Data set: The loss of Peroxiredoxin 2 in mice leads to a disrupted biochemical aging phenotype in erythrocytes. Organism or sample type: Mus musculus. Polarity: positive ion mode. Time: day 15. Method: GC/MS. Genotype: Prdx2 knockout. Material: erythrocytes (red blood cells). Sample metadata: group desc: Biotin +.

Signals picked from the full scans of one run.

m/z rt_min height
206.1 11.71 6.7e4
149.3 11.73 6.5e4
148.2 11.73 8.0e4
299.2 11.73 8.2e4
206.6 11.74 1.3e5
93.1 11.76 6.7e4
146.7 11.78 1.3e5
55.3 11.79 6.1e4
148.1 11.81 9.7e4
267.0 11.81 7.3e4
146.4 11.81 7.3e4
191.1 11.82 8.5e4
72.3 11.83 9.0e4
74.1 11.83 6.1e4
327.1 11.83 6.0e4
282.1 11.84 6.3e4
341.1 11.85 6.2e4
206.2 11.87 1.1e5
96.3 11.88 6.4e4
55.1 11.88 6.4e4
191.1 11.89 8.4e4
209.1 11.89 8.3e4
299.1 11.93 1.7e5
300.1 11.93 8.8e4
209.0 11.93 8.2e4
205.3 11.95 6.4e4
96.1 11.95 5.9e4
206.5 11.95 1.2e5
56.1 11.95 6.4e4
72.6 11.97 1.6e5
206.1 11.97 8.9e4
146.8 12.00 2.5e5
209.2 12.00 8.2e4
206.5 12.01 6.5e4
191.1 12.02 1.2e5
315.2 12.02 1.2e5
72.2 12.02 1.1e5
341.1 12.02 7.5e4
299.2 12.02 2.3e5
227.1 12.02 1.2e5
133.1 12.02 1.0e5
211.2 12.02 1.0e5
190.2 12.02 6.5e4
242.3 12.02 6.3e4
206.2 12.03 1.0e5
342.1 12.03 7.9e4
204.2 12.03 6.2e4
93.1 12.05 7.3e4
95.1 12.05 8.6e4
146.3 12.05 7.3e4
79.2 12.05 6.9e4
129.0 12.06 1.7e5
339.3 12.07 1.3e5
67.1 12.07 8.8e4
69.0 12.07 8.8e4
145.2 12.07 8.8e4
81.2 12.07 8.6e4
54.2 12.07 7.7e4
148.1 12.07 7.1e4
71.9 12.07 6.6e4
149.3 12.07 6.4e4
192.5 12.07 5.9e4
72.4 12.07 2.3e5
55.1 12.07 1.6e5
132.1 12.07 8.7e4
96.1 12.07 6.6e4
221.2 12.07 6.6e4
341.0 12.07 6.2e4
91.0 12.07 6.1e4
209.2 12.13 7.9e4
205.5 12.14 6.4e4
133.1 12.15 7.6e4
340.1 12.15 7.0e4
116.2 12.16 1.4e5
69.1 12.16 1.4e5
68.2 12.16 8.8e4
97.1 12.16 8.1e4
77.1 12.16 7.1e4
59.1 12.16 6.5e4
311.4 12.16 6.3e4
57.1 12.16 1.5e5
76.0 12.16 1.0e5
299.2 12.16 9.3e4
71.1 12.16 9.0e4
144.5 12.16 7.1e4
71.9 12.16 7.1e4
115.0 12.16 6.2e4
281.1 12.18 1.3e5
148.1 12.18 8.0e4
149.1 12.19 7.6e4
192.6 12.19 6.1e4
341.1 12.24 6.5e4
206.6 12.25 2.1e5
72.3 12.25 9.6e4
193.1 12.25 6.9e4
205.4 12.25 6.5e4
74.7 12.26 1.3e5
66.8 12.27 6.0e4
96.2 12.28 6.6e4
209.0 12.30 7.8e4
74.0 12.30 6.3e4
191.1 12.30 8.6e4
204.4 12.31 6.2e4
209.2 12.31 8.7e4
205.8 12.32 9.1e4
55.1 12.32 7.3e4
66.1 12.32 7.0e4
75.2 12.33 1.9e5
146.3 12.34 7.0e4
299.1 12.34 6.8e4
193.2 12.35 6.6e4
75.2 12.35 1.2e5
148.2 12.35 6.4e4
205.3 12.36 1.6e5
203.6 12.37 8.1e4
96.2 12.37 6.3e4
72.2 12.37 9.0e4
133.1 12.37 7.4e4
57.1 12.38 6.2e4
74.1 12.38 6.4e4
341.1 12.40 7.7e4
146.6 12.40 1.3e5
90.4 12.41 1.4e5
131.1 12.41 1.0e5
82.7 12.41 6.6e4
192.7 12.41 5.9e4
71.0 12.42 2.4e5
119.1 12.42 1.8e5
78.1 12.42 1.4e5
56.0 12.42 1.4e5
117.1 12.42 1.1e5
65.1 12.42 1.0e5
77.1 12.42 9.7e4
134.2 12.42 9.4e4
120.1 12.42 8.9e4
79.2 12.42 8.6e4
85.1 12.42 8.2e4
118.1 12.42 7.7e4
54.2 12.42 7.3e4
97.0 12.42 6.7e4
103.1 12.42 6.6e4
132.3 12.42 6.6e4
67.1 12.42 6.4e4
66.1 12.42 6.0e4
69.1 12.42 1.5e5
70.2 12.42 6.7e4
73.3 12.42 1.8e5
149.2 12.42 6.2e4
56.1 12.45 6.3e4
206.3 12.45 9.8e4
299.2 12.46 1.1e5
282.1 12.46 7.2e4
146.6 12.50 1.0e5
96.2 12.50 1.0e5
211.1 12.50 7.1e4
77.1 12.51 9.3e4
204.2 12.52 1.0e5
205.4 12.52 9.0e4
217.2 12.52 8.6e4
95.8 12.52 6.3e4
72.5 12.53 1.7e5
93.1 12.54 7.8e4
191.3 12.54 6.8e4
206.4 12.55 9.1e4
193.2 12.55 6.0e4
283.1 12.55 6.0e4
96.1 12.57 1.3e5
69.0 12.58 1.9e5
55.1 12.58 1.8e5
97.2 12.58 1.1e5
57.1 12.58 1.1e5
56.1 12.58 9.9e4
83.1 12.58 9.6e4
265.3 12.58 7.1e4
84.0 12.58 6.7e4
149.1 12.58 5.9e4
95.2 12.58 1.2e5
299.2 12.58 8.6e4
110.8 12.58 7.8e4
71.2 12.58 7.1e4
69.7 12.58 6.1e4
135.1 12.59 9.3e4
67.1 12.60 2.3e5
91.1 12.60 2.0e5
66.2 12.60 1.2e5
106.2 12.60 8.7e4
145.2 12.60 7.5e4
65.0 12.60 6.8e4
107.1 12.60 6.8e4
203.3 12.60 6.4e4
78.3 12.60 5.9e4
79.1 12.60 2.2e5
77.1 12.60 1.8e5
117.1 12.60 1.7e5
80.0 12.60 1.6e5
93.0 12.60 1.3e5
129.2 12.60 1.3e5
81.0 12.60 1.2e5
72.2 12.60 1.1e5
150.2 12.60 9.3e4
